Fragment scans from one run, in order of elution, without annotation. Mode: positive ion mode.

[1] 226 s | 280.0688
#1 m/z=86.0591; intensity=7
#2 m/z=107.0019; intensity=7
#3 m/z=117.9400; intensity=4
#4 m/z=120.0377; intensity=15
#5 m/z=123.0115; intensity=9
#6 m/z=144.0315; intensity=11
#7 m/z=151.0566; intensity=7
#8 m/z=154.0173; intensity=7
#9 m/z=161.0183; intensity=7
#10 m/z=162.9626; intensity=9
#11 m/z=166.0417; intensity=15
#12 m/z=166.9905; intensity=6
#13 m/z=169.0003; intensity=8
#14 m/z=181.0018; intensity=13
#15 m/z=183.0986; intensity=14
#16 m/z=233.0789; intensity=9
#17 m/z=235.0369; intensity=11
#18 m/z=237.0429; intensity=11
#19 m/z=238.0430; intensity=7
#20 m/z=238.9431; intensity=14
#21 m/z=244.8557; intensity=8
#22 m/z=250.9378; intensity=5
#23 m/z=259.0331; intensity=6
#24 m/z=260.9005; intensity=6
#25 m/z=261.9960; intensity=9
#26 m/z=263.0898; intensity=5
#27 m/z=269.9894; intensity=9
#28 m/z=280.0709; intensity=100

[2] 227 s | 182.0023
#1 m/z=95.0415; intensity=7
#2 m/z=97.0604; intensity=7
#3 m/z=98.0244; intensity=4
#4 m/z=104.9859; intensity=9
#5 m/z=110.0180; intensity=7
#6 m/z=112.9724; intensity=9
#7 m/z=118.0135; intensity=10
#8 m/z=122.0312; intensity=7
#9 m/z=123.0236; intensity=6
#10 m/z=127.0631; intensity=7
#11 m/z=132.0084; intensity=7
#12 m/z=135.0308; intensity=10
#13 m/z=136.0516; intensity=15
#14 m/z=137.0444; intensity=6
#15 m/z=137.9990; intensity=9
#16 m/z=139.0029; intensity=6
#17 m/z=139.0273; intensity=7
#18 m/z=139.9736; intensity=13
#19 m/z=140.0125; intensity=5
#20 m/z=153.0404; intensity=5
#21 m/z=153.0759; intensity=17
#22 m/z=155.9965; intensity=12
#23 m/z=156.0646; intensity=9
#24 m/z=159.9026; intensity=11
#25 m/z=163.9934; intensity=4
#26 m/z=170.9907; intensity=7
#27 m/z=176.9614; intensity=6
#28 m/z=182.0028; intensity=100

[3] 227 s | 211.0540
#1 m/z=86.0587; intensity=11
#2 m/z=98.0181; intensity=3
#3 m/z=110.0168; intensity=1
#4 m/z=114.0400; intensity=1
#5 m/z=135.0206; intensity=1
#6 m/z=135.0601; intensity=1
#7 m/z=137.0361; intensity=1
#8 m/z=148.9615; intensity=1
#9 m/z=154.0092; intensity=3
#10 m/z=155.0871; intensity=1
#11 m/z=166.0560; intensity=1
#12 m/z=169.0290; intensity=1
#13 m/z=183.0697; intensity=6
#14 m/z=184.0757; intensity=1
#15 m/z=192.1019; intensity=1
#16 m/z=194.0338; intensity=1
#17 m/z=195.0373; intensity=1
#18 m/z=198.9440; intensity=1
#19 m/z=209.0074; intensity=1
#20 m/z=209.0450; intensity=1
#21 m/z=211.0552; intensity=100

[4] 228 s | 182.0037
#1 m/z=99.0046; intensity=12
#2 m/z=104.9865; intensity=69
#3 m/z=105.9933; intensity=13
#4 m/z=109.0273; intensity=16
#5 m/z=110.9901; intensity=13
#6 m/z=111.0419; intensity=13
#7 m/z=114.0055; intensity=15
#8 m/z=119.0167; intensity=16
#9 m/z=122.0315; intensity=20
#10 m/z=123.0478; intensity=16
#11 m/z=126.9622; intensity=13
#12 m/z=127.0685; intensity=11
#13 m/z=135.0353; intensity=14
#14 m/z=137.0109; intensity=14
#15 m/z=140.0119; intensity=13
#16 m/z=153.0045; intensity=12
#17 m/z=153.0340; intensity=20
#18 m/z=153.0730; intensity=57
#19 m/z=154.0796; intensity=14
#20 m/z=155.0527; intensity=49
#21 m/z=160.1367; intensity=21
#22 m/z=160.9424; intensity=14
#23 m/z=163.0156; intensity=21
#24 m/z=163.0400; intensity=14
#25 m/z=164.0024; intensity=19
#26 m/z=164.9850; intensity=14
#27 m/z=166.9704; intensity=13
#28 m/z=182.0016; intensity=100

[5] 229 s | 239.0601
#1 m/z=81.9916; intensity=6
#2 m/z=83.0497; intensity=12
#3 m/z=125.9965; intensity=13
#4 m/z=128.9753; intensity=6
#5 m/z=151.0467; intensity=13
#6 m/z=170.0313; intensity=10
#7 m/z=171.9771; intensity=8
#8 m/z=177.1250; intensity=10
#9 m/z=192.0207; intensity=9
#10 m/z=194.9666; intensity=11
#11 m/z=200.9720; intensity=8
#12 m/z=209.0853; intensity=10
#13 m/z=211.0550; intensity=9
#14 m/z=223.0322; intensity=8
#15 m/z=223.9420; intensity=7
#16 m/z=225.9779; intensity=12
#17 m/z=234.9486; intensity=6
#18 m/z=239.0588; intensity=100

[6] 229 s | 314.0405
#1 m/z=102.9251; intensity=5
#2 m/z=118.9696; intensity=6
#3 m/z=120.0112; intensity=5
#4 m/z=120.9287; intensity=5
#5 m/z=130.9959; intensity=6
#6 m/z=140.0220; intensity=6
#7 m/z=152.9320; intensity=6
#8 m/z=157.9838; intensity=8
#9 m/z=166.9502; intensity=5
#10 m/z=180.9993; intensity=8
#11 m/z=184.0428; intensity=6
#12 m/z=187.0359; intensity=5
#13 m/z=195.9906; intensity=7
#14 m/z=197.0437; intensity=8
#15 m/z=201.0404; intensity=11
#16 m/z=213.0099; intensity=5
#17 m/z=217.9902; intensity=6
#18 m/z=225.0129; intensity=7
#19 m/z=242.2100; intensity=5
#20 m/z=245.9079; intensity=5
#21 m/z=257.9992; intensity=5
#22 m/z=264.8616; intensity=6
#23 m/z=270.9690; intensity=15
#24 m/z=273.0380; intensity=5
#25 m/z=288.9688; intensity=5
#26 m/z=295.9497; intensity=5
#27 m/z=300.9870; intensity=5
#28 m/z=314.0361; intensity=100

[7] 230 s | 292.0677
#1 m/z=80.9112; intensity=8
#2 m/z=82.9856; intensity=11
#3 m/z=115.9987; intensity=12
#4 m/z=116.9239; intensity=16
#5 m/z=120.0292; intensity=100
#6 m/z=121.0278; intensity=17
#7 m/z=127.0578; intensity=17
#8 m/z=128.0599; intensity=9
#9 m/z=144.9898; intensity=11
#10 m/z=148.9937; intensity=18
#11 m/z=166.0164; intensity=94
#12 m/z=167.0236; intensity=8
#13 m/z=183.0078; intensity=10
#14 m/z=188.9931; intensity=16
#15 m/z=197.0499; intensity=9
#16 m/z=205.9869; intensity=10
#17 m/z=211.0579; intensity=7
#18 m/z=232.9977; intensity=11
#19 m/z=234.9941; intensity=13
#20 m/z=235.1227; intensity=10
#21 m/z=251.0308; intensity=9
#22 m/z=260.9261; intensity=9
#23 m/z=265.0254; intensity=9
#24 m/z=271.0303; intensity=9
#25 m/z=284.9369; intensity=9
#26 m/z=285.9766; intensity=9
#27 m/z=287.8997; intensity=8
#28 m/z=292.0711; intensity=10

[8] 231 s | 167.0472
#1 m/z=84.9210; intensity=13
#2 m/z=85.0377; intensity=8
#3 m/z=97.9492; intensity=19
#4 m/z=98.0174; intensity=7
#5 m/z=103.9889; intensity=9
#6 m/z=104.9888; intensity=9
#7 m/z=120.0310; intensity=13
#8 m/z=122.0510; intensity=13
#9 m/z=125.0175; intensity=8
#10 m/z=125.9306; intensity=9
#11 m/z=134.0242; intensity=4
#12 m/z=135.0304; intensity=7
#13 m/z=137.0432; intensity=14
#14 m/z=138.0241; intensity=10
#15 m/z=139.0633; intensity=35
#16 m/z=139.9978; intensity=12
#17 m/z=142.9503; intensity=8
#18 m/z=143.9281; intensity=4
#19 m/z=148.0295; intensity=6
#20 m/z=149.0430; intensity=22
#21 m/z=151.9972; intensity=14
#22 m/z=156.9970; intensity=7
#23 m/z=167.0482; intensity=100

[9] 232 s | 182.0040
#1 m/z=85.0386; intensity=4
#2 m/z=86.9364; intensity=8
#3 m/z=101.9154; intensity=7
#4 m/z=101.9424; intensity=5
#5 m/z=104.9898; intensity=19
#6 m/z=107.0398; intensity=7
#7 m/z=112.9841; intensity=5
#8 m/z=115.9505; intensity=4
#9 m/z=116.0241; intensity=5
#10 m/z=123.0391; intensity=4
#11 m/z=125.0112; intensity=5
#12 m/z=126.0026; intensity=5
#13 m/z=126.9691; intensity=4
#14 m/z=127.0666; intensity=5
#15 m/z=133.0216; intensity=7
#16 m/z=135.0342; intensity=5
#17 m/z=137.1037; intensity=6
#18 m/z=138.0071; intensity=10
#19 m/z=138.0262; intensity=8
#20 m/z=153.0736; intensity=20
#21 m/z=154.0571; intensity=6
#22 m/z=155.0495; intensity=11
#23 m/z=159.8991; intensity=4
#24 m/z=163.0085; intensity=9
#25 m/z=164.0070; intensity=14
#26 m/z=168.9910; intensity=11
#27 m/z=169.9960; intensity=9
#28 m/z=182.0041; intensity=100

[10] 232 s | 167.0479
#1 m/z=84.9215; intensity=38
#2 m/z=87.0045; intensity=9
#3 m/z=96.0091; intensity=11
#4 m/z=103.0120; intensity=11
#5 m/z=114.9854; intensity=9
#6 m/z=116.9617; intensity=4
#7 m/z=121.0223; intensity=13
#8 m/z=122.0059; intensity=10
#9 m/z=123.0352; intensity=10
#10 m/z=126.0088; intensity=9
#11 m/z=134.0354; intensity=10
#12 m/z=136.0387; intensity=9
#13 m/z=139.0633; intensity=24
#14 m/z=140.0702; intensity=11
#15 m/z=143.9346; intensity=25
#16 m/z=149.0413; intensity=6
#17 m/z=149.9905; intensity=8
#18 m/z=150.0480; intensity=8
#19 m/z=151.0216; intensity=6
#20 m/z=156.9629; intensity=7
#21 m/z=167.0481; intensity=100

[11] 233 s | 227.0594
#1 m/z=80.0141; intensity=10
#2 m/z=96.0384; intensity=3
#3 m/z=104.0094; intensity=5
#4 m/z=121.0101; intensity=13
#5 m/z=126.8989; intensity=5
#6 m/z=132.9210; intensity=4
#7 m/z=137.0735; intensity=5
#8 m/z=141.0371; intensity=7
#9 m/z=142.0147; intensity=4
#10 m/z=153.0465; intensity=12
#11 m/z=154.0126; intensity=5
#12 m/z=163.8663; intensity=5
#13 m/z=164.8439; intensity=4
#14 m/z=166.0292; intensity=5
#15 m/z=170.9832; intensity=8
#16 m/z=180.0938; intensity=5
#17 m/z=181.0191; intensity=31
#18 m/z=184.8696; intensity=6
#19 m/z=185.0448; intensity=3
#20 m/z=194.9878; intensity=5
#21 m/z=202.9846; intensity=4
#22 m/z=207.1826; intensity=8
#23 m/z=211.0362; intensity=7
#24 m/z=212.0394; intensity=5
#25 m/z=227.0590; intensity=100

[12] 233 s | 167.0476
#1 m/z=82.0286; intensity=5
#2 m/z=84.9234; intensity=57
#3 m/z=85.0263; intensity=7
#4 m/z=97.0222; intensity=13
#5 m/z=111.0638; intensity=11
#6 m/z=118.9702; intensity=11
#7 m/z=120.9312; intensity=14
#8 m/z=125.0216; intensity=5
#9 m/z=125.9330; intensity=11
#10 m/z=137.0472; intensity=25
#11 m/z=139.0241; intensity=21
#12 m/z=139.0645; intensity=11
#13 m/z=143.9372; intensity=11
#14 m/z=148.0304; intensity=7
#15 m/z=149.0430; intensity=8
#16 m/z=156.0487; intensity=10
#17 m/z=161.9467; intensity=13
#18 m/z=162.9579; intensity=7
#19 m/z=167.0462; intensity=100

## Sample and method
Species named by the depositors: Escherichia coli
Instrument: maXis 4G
Study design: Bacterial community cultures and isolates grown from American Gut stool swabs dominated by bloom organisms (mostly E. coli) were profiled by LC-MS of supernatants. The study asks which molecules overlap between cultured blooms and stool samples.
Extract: solid-phase extraction, methanol eluate
Medium: tryptic soy broth
Material: culture supernatant
Dataset: AMG Bloom Attack
Tags: bacteria, cultures, bloom
MassIVE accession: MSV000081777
